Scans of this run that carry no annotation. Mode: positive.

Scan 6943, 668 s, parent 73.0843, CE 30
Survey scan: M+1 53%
m/z 72.3738/1.7, 73.0843/100.0

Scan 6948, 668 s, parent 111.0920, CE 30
m/z 70.0654/21.2, 111.0920/100.0

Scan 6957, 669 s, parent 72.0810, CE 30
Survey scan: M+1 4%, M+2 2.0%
m/z 55.0546/2.9, 72.0810/100.0

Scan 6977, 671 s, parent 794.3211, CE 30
m/z 478.6591/100.0

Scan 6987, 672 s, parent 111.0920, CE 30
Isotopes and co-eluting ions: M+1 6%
m/z 70.0654/20.6, 111.0920/100.0

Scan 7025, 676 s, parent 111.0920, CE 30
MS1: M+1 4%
m/z 70.0654/20.4, 111.0920/100.0

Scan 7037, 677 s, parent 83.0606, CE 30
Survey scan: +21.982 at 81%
m/z 61.3007/1.1, 83.0606/100.0

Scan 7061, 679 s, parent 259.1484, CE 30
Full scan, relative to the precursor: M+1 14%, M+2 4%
m/z 142.4890/16.3, 197.8916/34.4, 215.9014/27.6, 253.8814/100.0

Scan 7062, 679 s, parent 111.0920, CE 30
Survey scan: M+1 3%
m/z 70.0653/21.6, 111.0919/100.0

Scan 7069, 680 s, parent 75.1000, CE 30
m/z 75.1000/100.0

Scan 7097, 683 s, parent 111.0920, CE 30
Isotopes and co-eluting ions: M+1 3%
m/z 70.0654/20.8, 111.0920/100.0

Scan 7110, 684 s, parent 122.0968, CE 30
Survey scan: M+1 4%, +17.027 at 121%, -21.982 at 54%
m/z 107.0733/0.6, 122.0968/100.0

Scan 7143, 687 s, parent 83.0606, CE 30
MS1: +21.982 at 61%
m/z 55.0547/1.8, 83.0606/100.0

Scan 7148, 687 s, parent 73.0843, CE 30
m/z 73.0843/100.0

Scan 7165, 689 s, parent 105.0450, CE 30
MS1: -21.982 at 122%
m/z 51.8178/100.0, 68.2520/74.8, 103.4516/85.1

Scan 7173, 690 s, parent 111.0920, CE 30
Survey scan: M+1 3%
m/z 70.0654/23.7, 111.0920/100.0

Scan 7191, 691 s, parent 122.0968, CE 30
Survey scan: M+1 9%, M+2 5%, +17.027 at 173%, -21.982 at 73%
m/z 94.0655/0.9, 122.0968/100.0

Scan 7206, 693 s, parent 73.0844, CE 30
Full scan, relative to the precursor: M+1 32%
m/z 73.0843/100.0

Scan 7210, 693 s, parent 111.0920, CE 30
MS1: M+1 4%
m/z 70.0654/21.8, 111.0920/100.0

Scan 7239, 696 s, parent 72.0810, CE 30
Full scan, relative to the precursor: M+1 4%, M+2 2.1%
m/z 55.0547/3.2, 72.0810/100.0

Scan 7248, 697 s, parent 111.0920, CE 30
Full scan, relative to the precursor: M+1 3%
m/z 70.0654/21.4, 111.0920/100.0

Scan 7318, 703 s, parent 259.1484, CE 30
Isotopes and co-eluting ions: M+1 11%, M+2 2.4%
m/z 57.9253/11.6, 197.8911/29.2, 215.9013/33.3, 253.8818/100.0

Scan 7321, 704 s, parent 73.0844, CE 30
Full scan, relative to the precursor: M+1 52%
m/z 68.9776/1.9, 73.0843/100.0

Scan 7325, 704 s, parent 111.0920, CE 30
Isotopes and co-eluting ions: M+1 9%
m/z 70.0653/21.7, 111.0920/100.0

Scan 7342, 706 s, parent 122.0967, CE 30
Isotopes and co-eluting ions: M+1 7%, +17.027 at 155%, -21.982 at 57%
m/z 81.0701/0.7, 122.0967/100.0

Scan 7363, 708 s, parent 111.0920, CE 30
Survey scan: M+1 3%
m/z 70.0654/21.3, 111.0920/100.0

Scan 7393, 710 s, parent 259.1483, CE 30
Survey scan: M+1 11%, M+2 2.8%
m/z 197.8920/33.6, 201.1823/23.9, 215.9029/67.6, 253.8815/100.0

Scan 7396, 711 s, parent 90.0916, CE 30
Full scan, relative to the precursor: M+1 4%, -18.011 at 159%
m/z 72.0811/100.0, 90.0915/87.2

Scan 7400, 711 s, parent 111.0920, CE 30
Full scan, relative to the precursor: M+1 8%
m/z 70.0654/21.5, 111.0920/100.0

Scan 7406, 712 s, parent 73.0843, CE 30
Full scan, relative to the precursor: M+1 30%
m/z 73.0843/100.0

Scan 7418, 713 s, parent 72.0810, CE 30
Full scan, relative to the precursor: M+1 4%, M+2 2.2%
m/z 55.0547/1.8, 72.0810/100.0

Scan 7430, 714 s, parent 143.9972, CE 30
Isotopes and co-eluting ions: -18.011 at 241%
m/z 58.9432/48.1, 65.8374/51.9, 72.0808/72.4, 73.1649/44.0, 83.1482/50.8, 116.9719/100.0

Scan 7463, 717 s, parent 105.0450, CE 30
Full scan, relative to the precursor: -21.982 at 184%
m/z 50.4848/100.0, 51.3921/72.1, 60.1824/86.0

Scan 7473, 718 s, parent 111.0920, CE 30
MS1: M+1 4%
m/z 70.0654/21.8, 111.0920/100.0

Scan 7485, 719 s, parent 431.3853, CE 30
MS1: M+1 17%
m/z 86.8957/73.5, 176.8063/78.1, 240.9847/86.0, 376.3777/100.0

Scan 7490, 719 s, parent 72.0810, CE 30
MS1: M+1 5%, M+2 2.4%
m/z 55.0547/2.1, 72.0810/100.0

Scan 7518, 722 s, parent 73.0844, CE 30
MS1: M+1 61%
m/z 50.9975/1.5, 73.0843/100.0

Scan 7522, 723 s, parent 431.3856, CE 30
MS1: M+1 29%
m/z 55.5899/65.1, 73.5460/71.5, 79.3473/67.9, 81.0699/100.0, 90.1415/70.2, 95.0864/82.7, 101.0708/62.2, 101.3923/78.0, 122.6494/74.7

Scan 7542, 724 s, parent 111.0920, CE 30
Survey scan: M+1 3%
m/z 70.0653/23.0, 111.0920/100.0

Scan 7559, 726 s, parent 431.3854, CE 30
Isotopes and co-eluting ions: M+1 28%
m/z 51.2499/77.6, 53.3420/93.9, 67.0541/85.8, 77.1846/81.3, 81.7014/88.2, 82.2943/85.8, 115.8297/85.1, 144.4964/95.5, 189.6270/93.5, 418.9839/100.0

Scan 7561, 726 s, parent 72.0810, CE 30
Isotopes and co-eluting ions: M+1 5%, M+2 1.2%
m/z 55.0547/2.3, 72.0810/100.0

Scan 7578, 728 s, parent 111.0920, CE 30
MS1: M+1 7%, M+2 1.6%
m/z 70.0654/23.0, 111.0920/100.0

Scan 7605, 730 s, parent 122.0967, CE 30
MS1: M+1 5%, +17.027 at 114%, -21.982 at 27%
m/z 79.0543/1.0, 122.0967/100.0

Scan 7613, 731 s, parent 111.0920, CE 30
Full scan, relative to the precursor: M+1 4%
m/z 70.0654/21.2, 111.0919/100.0

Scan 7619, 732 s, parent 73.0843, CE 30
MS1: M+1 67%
m/z 73.0843/100.0

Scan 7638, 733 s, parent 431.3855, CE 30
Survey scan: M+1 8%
m/z 60.2670/58.1, 130.1319/59.9, 178.2240/61.2, 201.0070/100.0

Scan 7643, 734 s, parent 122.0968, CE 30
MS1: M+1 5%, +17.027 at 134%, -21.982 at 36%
m/z 79.0544/1.0, 122.0968/100.0

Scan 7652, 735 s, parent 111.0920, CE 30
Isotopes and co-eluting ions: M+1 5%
m/z 70.0654/21.4, 111.0920/100.0

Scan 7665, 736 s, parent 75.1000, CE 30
m/z 75.0999/100.0

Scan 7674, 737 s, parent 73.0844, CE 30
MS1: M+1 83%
m/z 62.0691/1.9, 73.0843/100.0

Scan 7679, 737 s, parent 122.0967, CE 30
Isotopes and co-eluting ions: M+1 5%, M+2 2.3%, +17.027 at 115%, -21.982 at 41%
m/z 79.0542/0.6, 122.0968/100.0

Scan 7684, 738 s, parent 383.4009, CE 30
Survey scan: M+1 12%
m/z 109.9848/17.2, 134.5602/17.0, 136.9921/17.4, 197.1637/100.0

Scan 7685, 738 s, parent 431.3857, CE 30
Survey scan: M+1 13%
m/z 56.5377/66.7, 63.0247/73.8, 67.8400/82.0, 102.2371/80.2, 232.5546/86.2, 258.2052/79.2, 282.5086/78.7, 316.0465/100.0

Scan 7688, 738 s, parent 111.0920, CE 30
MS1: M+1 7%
m/z 70.0654/24.2, 111.0920/100.0

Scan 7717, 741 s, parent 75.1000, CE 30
m/z 75.1000/100.0

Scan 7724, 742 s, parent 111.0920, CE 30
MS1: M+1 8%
m/z 70.0654/21.4, 111.0920/100.0

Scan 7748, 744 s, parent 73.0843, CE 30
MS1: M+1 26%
m/z 50.1289/2.0, 54.1626/2.1, 62.5062/1.8, 65.2002/1.9, 65.3036/1.9, 65.5098/1.8, 73.0843/100.0

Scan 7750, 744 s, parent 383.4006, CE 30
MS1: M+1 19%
m/z 112.1231/82.3, 168.8064/85.3, 220.1782/90.6, 323.9052/100.0

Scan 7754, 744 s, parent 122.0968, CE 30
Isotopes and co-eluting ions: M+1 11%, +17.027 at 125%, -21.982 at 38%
m/z 79.0546/1.0, 122.0968/100.0

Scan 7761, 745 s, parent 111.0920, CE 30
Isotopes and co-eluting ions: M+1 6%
m/z 70.0654/21.1, 111.0920/100.0

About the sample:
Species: Homo sapiens
Instrument: Thermo Q Exactive Plus Orbitrap
Sample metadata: material: jejunum lumen supernatant; method: HILIC, positive mode; time: time point 14; factor: Time point 14
Study: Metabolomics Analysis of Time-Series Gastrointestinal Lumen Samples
